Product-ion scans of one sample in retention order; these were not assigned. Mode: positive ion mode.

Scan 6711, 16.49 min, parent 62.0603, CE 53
tall, 50-100%:
62.0602
medium, 10-50%:
57.2682 / 52.4294

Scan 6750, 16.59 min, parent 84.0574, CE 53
tall, 50-100%:
84.0556 / 56.0500
medium, 10-50%:
50.9770

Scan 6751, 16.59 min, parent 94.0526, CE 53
tall, 50-100%:
92.0003 / 89.7666 / 72.1300 / 57.3631 / 52.0186
medium, 10-50%:
58.7577 / 50.3658

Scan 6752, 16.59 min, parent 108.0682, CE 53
tall, 50-100%:
62.9998
medium, 10-50%:
93.0575 / 92.0040

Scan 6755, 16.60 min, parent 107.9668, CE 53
tall, 50-100%:
62.9998
medium, 10-50%:
85.0355 / 67.0419 / 57.0436

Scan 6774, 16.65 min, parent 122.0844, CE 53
tall, 50-100%:
75.0756
medium, 10-50%:
105.0698
short, 0-10%:
122.0852 / 95.0493 / 79.0543

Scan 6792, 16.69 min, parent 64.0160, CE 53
tall, 50-100%:
64.0185
medium, 10-50%:
51.1434

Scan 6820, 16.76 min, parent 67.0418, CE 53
tall, 50-100%:
56.6805

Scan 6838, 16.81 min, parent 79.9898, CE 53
tall, 50-100%:
70.7697 / 63.4212 / 51.9608

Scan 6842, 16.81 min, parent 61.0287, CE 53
tall, 50-100%:
61.0288
medium, 10-50%:
50.0598

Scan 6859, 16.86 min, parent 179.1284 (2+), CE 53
tall, 50-100%:
179.1290 / 136.0218 / 121.0650 / 84.0809
medium, 10-50%:
229.1547 / 199.4264 / 138.0861 / 137.0465 / 107.8613 / 75.9313 / 70.0652 / 67.2041 / 61.0903 / 52.9547

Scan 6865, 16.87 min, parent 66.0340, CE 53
tall, 50-100%:
66.0340

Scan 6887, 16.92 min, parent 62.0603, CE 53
tall, 50-100%:
62.0603
medium, 10-50%:
58.8091

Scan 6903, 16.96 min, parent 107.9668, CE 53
tall, 50-100%:
92.0038 / 63.0000
medium, 10-50%:
70.9199

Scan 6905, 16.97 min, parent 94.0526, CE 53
tall, 50-100%:
91.0277 / 85.5195 / 75.4814 / 66.6877 / 62.8724 / 52.0185 / 51.1914

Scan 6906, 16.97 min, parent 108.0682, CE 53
tall, 50-100%:
99.6175 / 92.0010 / 81.6789 / 62.9999
medium, 10-50%:
79.1774 / 74.4920 / 61.7291 / 54.4578

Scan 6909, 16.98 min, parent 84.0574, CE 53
tall, 50-100%:
56.0499
medium, 10-50%:
71.5216 / 66.3044 / 54.6412

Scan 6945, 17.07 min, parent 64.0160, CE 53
tall, 50-100%:
64.0184
medium, 10-50%:
53.5048

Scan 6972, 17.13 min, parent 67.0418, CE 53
tall, 50-100%:
65.4207 / 62.6451 / 54.2247 / 52.5988

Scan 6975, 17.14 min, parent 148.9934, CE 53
tall, 50-100%:
94.0767 / 92.0053 / 92.0002 / 77.0017

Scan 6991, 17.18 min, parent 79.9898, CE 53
tall, 50-100%:
75.1046 / 68.6888 / 56.6553 / 56.4299 / 56.0997

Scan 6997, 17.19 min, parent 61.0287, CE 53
tall, 50-100%:
61.0845 / 61.0399
medium, 10-50%:
61.0781 / 61.0286

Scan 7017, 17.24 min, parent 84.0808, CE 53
tall, 50-100%:
84.0809
medium, 10-50%:
56.0498

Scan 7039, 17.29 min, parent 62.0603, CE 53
tall, 50-100%:
62.0602
medium, 10-50%:
52.0978

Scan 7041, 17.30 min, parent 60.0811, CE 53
tall, 50-100%:
60.0811
short, 0-10%:
56.9831

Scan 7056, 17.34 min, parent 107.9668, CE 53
tall, 50-100%:
92.0039 / 62.9998
medium, 10-50%:
50.9521

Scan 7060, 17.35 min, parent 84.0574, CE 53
tall, 50-100%:
56.0497
medium, 10-50%:
84.0560

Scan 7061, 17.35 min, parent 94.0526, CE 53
tall, 50-100%:
94.0526 / 88.4852 / 74.7733 / 60.7280 / 58.1683 / 58.1606 / 52.0186

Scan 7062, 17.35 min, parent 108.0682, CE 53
tall, 50-100%:
63.0000
medium, 10-50%:
83.9757 / 59.9955 / 54.9297

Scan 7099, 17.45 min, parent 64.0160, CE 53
tall, 50-100%:
64.0184
medium, 10-50%:
61.7840

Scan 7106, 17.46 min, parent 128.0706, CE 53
tall, 50-100%:
128.0705 / 82.0651 / 55.0545
medium, 10-50%:
86.0603

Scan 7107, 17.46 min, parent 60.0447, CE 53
tall, 50-100%:
60.0811
short, 0-10%:
60.0559 / 60.0447

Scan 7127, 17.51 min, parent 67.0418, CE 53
tall, 50-100%:
67.0293 / 66.0340

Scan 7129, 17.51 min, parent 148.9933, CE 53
tall, 50-100%:
142.3395 / 102.9937 / 92.0033 / 72.4715 / 60.4428 / 53.6264

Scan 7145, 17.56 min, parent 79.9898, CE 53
tall, 50-100%:
76.0260 / 70.5719 / 63.9549

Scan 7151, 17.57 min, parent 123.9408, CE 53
tall, 50-100%:
106.0658 / 92.0009 / 83.0604 / 77.0914
medium, 10-50%:
120.9693

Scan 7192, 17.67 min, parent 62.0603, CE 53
tall, 50-100%:
62.0604
medium, 10-50%:
58.8784

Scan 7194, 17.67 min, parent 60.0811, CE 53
tall, 50-100%:
60.0811
short, 0-10%:
54.9775

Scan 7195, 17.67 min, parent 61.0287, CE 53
tall, 50-100%:
61.0844 / 61.0399 / 61.0286
medium, 10-50%:
61.0871

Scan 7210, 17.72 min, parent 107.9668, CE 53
tall, 50-100%:
92.0045 / 62.9999
medium, 10-50%:
68.8914

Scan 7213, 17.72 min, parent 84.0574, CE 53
tall, 50-100%:
84.0556 / 56.0498

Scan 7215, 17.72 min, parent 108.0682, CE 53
tall, 50-100%:
62.9998
medium, 10-50%:
60.0581

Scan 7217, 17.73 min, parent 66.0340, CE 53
tall, 50-100%:
66.0341
short, 0-10%:
55.2787 / 52.8426

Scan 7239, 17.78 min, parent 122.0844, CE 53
tall, 50-100%:
75.0757
medium, 10-50%:
122.0848 / 105.0701 / 92.0031

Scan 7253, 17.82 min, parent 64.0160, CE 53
tall, 50-100%:
64.0182 / 56.2940
medium, 10-50%:
52.7507 / 52.5998 / 51.3416

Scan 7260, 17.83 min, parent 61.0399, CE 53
tall, 50-100%:
61.0399
medium, 10-50%:
54.7793

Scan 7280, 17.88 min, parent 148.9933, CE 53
tall, 50-100%:
140.2916 / 92.0010 / 84.6718 / 78.6951 / 71.2114

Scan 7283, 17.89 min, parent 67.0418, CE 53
tall, 50-100%:
63.0654 / 56.1071 / 52.7444 / 51.1433

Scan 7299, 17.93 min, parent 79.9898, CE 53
tall, 50-100%:
70.7649 / 66.3603 / 62.3414 / 58.5821

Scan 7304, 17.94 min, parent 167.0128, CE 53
tall, 50-100%:
145.2264 / 123.3775 / 121.0842 / 92.0026
medium, 10-50%:
113.4509 / 101.2657 / 65.5406

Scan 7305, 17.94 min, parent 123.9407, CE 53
tall, 50-100%:
96.0446 / 77.0912 / 59.9424 / 52.0041

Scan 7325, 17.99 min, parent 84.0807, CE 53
tall, 50-100%:
84.0808
medium, 10-50%:
56.0498

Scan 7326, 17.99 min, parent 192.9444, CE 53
tall, 50-100%:
92.0033 / 75.5967 / 73.8190 / 58.8968 / 52.4284 / 52.0707

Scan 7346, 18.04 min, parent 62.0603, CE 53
tall, 50-100%:
62.0604
medium, 10-50%:
60.1466 / 59.1222 / 54.2515

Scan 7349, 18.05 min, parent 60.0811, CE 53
tall, 50-100%:
60.0811
short, 0-10%:
56.0451

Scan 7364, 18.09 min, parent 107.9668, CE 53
tall, 50-100%:
62.9998
medium, 10-50%:
92.0043

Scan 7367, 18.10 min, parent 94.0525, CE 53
tall, 50-100%:
59.9774 / 59.0124 / 52.0187

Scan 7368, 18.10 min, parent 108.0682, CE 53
tall, 50-100%:
62.9998 / 50.9639

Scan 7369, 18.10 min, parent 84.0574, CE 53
tall, 50-100%:
57.3431 / 56.0500
medium, 10-50%:
63.5024 / 62.4795

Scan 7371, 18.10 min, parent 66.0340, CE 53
tall, 50-100%:
66.0341
short, 0-10%:
50.4771

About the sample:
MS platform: Thermo Q Exactive Orbitrap
Preparation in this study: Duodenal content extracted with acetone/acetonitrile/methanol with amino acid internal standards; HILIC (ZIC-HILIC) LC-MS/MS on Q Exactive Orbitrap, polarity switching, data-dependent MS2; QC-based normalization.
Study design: Tests whether hypothalamic signalling changes the gut environment. Male mice received intracerebroventricular leptin or saline, and duodenal content was profiled by metabolomics four hours later.
Run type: pooled QC
Sample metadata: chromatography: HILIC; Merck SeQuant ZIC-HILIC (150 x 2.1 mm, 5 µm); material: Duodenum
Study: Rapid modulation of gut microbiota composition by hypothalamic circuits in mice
